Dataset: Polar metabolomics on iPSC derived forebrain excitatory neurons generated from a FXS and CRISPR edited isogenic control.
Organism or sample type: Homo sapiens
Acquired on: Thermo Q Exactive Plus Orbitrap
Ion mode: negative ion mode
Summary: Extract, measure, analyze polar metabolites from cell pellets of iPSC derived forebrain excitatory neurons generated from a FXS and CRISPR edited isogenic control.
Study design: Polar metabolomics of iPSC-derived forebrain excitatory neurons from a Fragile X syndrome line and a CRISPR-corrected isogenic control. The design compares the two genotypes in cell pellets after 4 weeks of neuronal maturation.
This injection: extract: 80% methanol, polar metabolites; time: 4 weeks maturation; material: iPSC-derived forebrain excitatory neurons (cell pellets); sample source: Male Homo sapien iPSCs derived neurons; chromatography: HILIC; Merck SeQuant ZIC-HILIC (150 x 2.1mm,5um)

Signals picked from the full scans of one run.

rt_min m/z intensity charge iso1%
2.60 122.024 9.0e4 - -
2.60 189.089 8.8e4 - -
2.60 112.050 8.0e4 - -
2.60 186.041 7.3e4 - -
2.60 206.068 7.0e4 - -
2.60 96.968 6.9e4 - -
2.60 244.120 6.4e4 - -
2.60 129.045 5.6e4 - -
2.60 221.068 4.9e4 - -
2.60 228.052 3.6e4 - -
2.60 232.120 3.5e4 - -
2.62 299.114 8.2e4 - -
2.62 118.945 6.8e4 - -
2.62 116.947 6.6e4 - -
2.62 324.798 6.5e4 - -
2.62 135.049 5.5e4 - -
2.62 326.796 5.4e4 - -
2.62 160.087 4.8e4 - -
2.64 117.020 2.5e5 - -
2.64 224.094 1.7e5 1 5
2.64 199.062 1.7e5 - -
2.64 241.084 1.6e5 - -
2.64 116.911 1.4e5 - -
2.64 118.908 1.3e5 - -
2.64 147.055 1.1e5 - -
2.64 244.084 1.1e5 - -
2.64 178.073 8.7e4 - -
2.64 246.100 8.3e4 - -
2.64 137.071 7.5e4 - -
2.64 245.115 7.3e4 - -
2.64 254.105 6.5e4 - -
2.64 208.062 6.0e4 - -
2.64 221.104 5.5e4 - -
2.64 211.061 5.3e4 - -
2.64 174.086 5.0e4 - -
2.64 284.127 4.6e4 - -
2.64 262.085 4.2e4 - -
2.64 245.079 3.9e4 - -
2.64 268.132 3.8e4 - -
2.64 279.112 3.8e4 - -
2.64 229.120 3.6e4 - -
2.64 258.111 3.6e4 - -
2.67 134.006 1.2e5 - -
2.67 80.915 7.5e4 - -
2.67 180.041 5.4e4 - -
2.67 846.587 5.2e4 - -
2.67 152.082 5.1e4 - -
2.67 78.918 5.0e4 - -
2.67 107.049 5.0e4 - -
2.67 216.052 4.3e4 - -
2.69 123.044 1.6e5 - -
2.69 151.039 7.3e4 - -
2.69 99.055 3.5e4 - -
2.69 220.101 3.4e4 - -
2.72 107.037 1.2e5 - -
2.72 131.070 7.7e4 - -
2.72 135.049 6.8e4 - -
2.72 90.970 5.2e4 - -
2.72 818.557 5.2e4 - -
2.72 126.018 4.9e4 - -
2.72 763.561 4.7e4 - -
2.72 169.086 3.6e4 - -
2.72 398.060 3.9e4 - -
2.74 185.154 6.7e4 - -
2.74 106.971 5.0e4 - -
2.74 144.945 4.9e4 - -
2.74 245.103 3.9e4 - -
2.76 371.060 6.6e4 1 21
2.79 104.974 1.2e5 - -
2.79 400.130 3.8e4 - -
2.81 91.021 1.5e5 - -
2.81 372.108 5.3e4 1 14
2.81 71.012 5.2e4 - -
2.81 192.077 4.8e4 - -
2.81 211.062 3.8e4 - -
2.84 399.127 1.8e5 - -
2.84 192.066 7.1e4 - -
2.84 215.057 6.8e4 - -
2.84 151.070 6.4e4 - -
2.84 336.132 6.2e4 - -
2.84 141.020 6.1e4 - -
2.84 131.060 5.9e4 - -
2.84 120.032 5.3e4 - -
2.84 190.081 4.5e4 - -
2.84 175.098 4.1e4 - -
2.84 158.126 4.1e4 - -
2.86 117.020 2.1e5 - -
2.86 100.003 8.0e4 - -
2.86 106.043 8.0e4 - -
2.86 240.100 6.8e4 - -
2.86 139.061 5.9e4 - -
2.86 238.085 5.6e4 - -
2.86 124.059 5.2e4 - -
2.86 121.003 5.0e4 - -
2.86 149.071 5.0e4 - -
2.86 201.041 4.5e4 - -
2.86 99.044 4.3e4 - -
2.86 83.032 4.3e4 - -
2.86 103.998 3.8e4 - -
2.86 251.069 3.7e4 - -
2.86 198.041 3.6e4 - -
2.88 184.097 1.2e5 - -
2.88 144.019 9.0e4 - -
2.88 84.019 8.0e4 - -
2.88 146.046 8.0e4 - -
2.88 134.054 7.9e4 - -
2.88 122.054 7.9e4 - -
2.88 164.065 6.6e4 - -
2.88 216.052 5.6e4 - -
2.88 176.065 5.5e4 - -
2.88 124.014 5.4e4 - -
2.88 206.046 4.7e4 - -
2.91 233.940 1.8e5 - -
2.91 187.073 1.1e5 - -
2.91 109.003 7.1e4 - -
2.91 93.044 6.2e4 - -
2.91 152.082 4.6e4 - -
2.91 163.070 4.5e4 - -
2.91 160.087 4.3e4 - -
2.93 235.937 1.2e5 - -
2.93 139.006 5.3e4 - -
2.93 162.959 4.7e4 - -
2.93 180.041 4.4e4 - -
2.93 181.086 3.8e4 - -
2.96 116.927 2.5e5 - -
2.96 143.070 1.1e5 - -
2.96 207.088 7.7e4 - -
2.96 106.044 7.5e4 - -
2.96 181.051 7.3e4 - -
2.96 188.082 6.2e4 - -
2.96 154.086 6.2e4 - -
2.96 107.060 5.9e4 - -
2.96 92.013 4.6e4 - -
2.96 93.027 4.1e4 - -
2.96 147.075 4.1e4 - -
2.96 163.050 4.1e4 - -
2.98 189.041 9.6e4 - -
2.98 115.014 9.2e4 - -
2.98 97.003 8.9e4 - -
2.98 176.093 6.7e4 - -
2.98 116.034 6.3e4 - -
2.98 76.987 6.3e4 - -
2.98 209.045 6.0e4 - -
2.98 155.045 5.9e4 - -
2.98 215.105 5.4e4 - -
2.98 164.057 5.2e4 - -
2.98 145.059 4.3e4 - -
2.98 179.093 4.1e4 - -
2.98 140.071 3.8e4 - -
3.01 98.948 2.7e5 - -
3.01 90.970 4.1e4 - -
3.01 460.062 5.2e4 - -
3.03 100.945 7.2e4 - -
3.05 124.062 6.7e4 - -
3.05 113.023 4.9e4 - -
3.05 208.062 4.8e4 - -
3.05 162.959 4.2e4 - -
3.08 97.065 1.4e5 - -
3.08 165.091 7.6e4 - -
3.08 185.118 4.5e4 - -
3.08 173.065 4.1e4 - -
3.08 213.186 4.0e4 - -
3.08 171.030 3.8e4 - -
3.08 204.052 3.6e4 - -
3.10 108.032 1.0e5 - -
3.10 106.036 9.1e4 - -
3.10 138.019 8.9e4 - -
3.10 197.057 6.5e4 - -
3.10 186.041 5.9e4 - -
3.10 168.077 5.5e4 - -
3.10 148.070 5.5e4 - -
3.10 174.030 4.8e4 - -
3.10 140.071 4.5e4 - -
3.10 83.032 4.4e4 - -
3.10 126.055 4.3e4 - -
3.13 190.054 1.0e5 - -
3.13 133.991 5.8e4 - -
3.13 94.037 4.3e4 - -
3.13 420.069 1.7e5 - -
3.15 120.995 1.6e5 - -
3.15 106.980 8.1e4 - -
3.15 190.081 3.9e4 - -
3.15 95.979 3.8e4 - -
3.17 215.068 6.9e4 - -
3.17 258.100 6.0e4 - -
3.17 139.014 5.8e4 - -
3.17 186.067 5.5e4 - -
3.17 284.127 4.8e4 - -
3.17 127.014 4.8e4 - -
3.17 225.077 4.7e4 - -
3.17 279.112 3.7e4 - -
3.20 218.068 9.2e4 - -
3.20 122.975 6.1e4 - -
3.20 149.071 4.5e4 - -
3.20 103.998 4.3e4 - -
3.20 176.065 4.0e4 - -
3.22 126.929 1.6e5 - -
3.22 137.071 8.0e4 - -
3.22 120.032 4.1e4 - -
3.25 117.020 1.7e5 - -
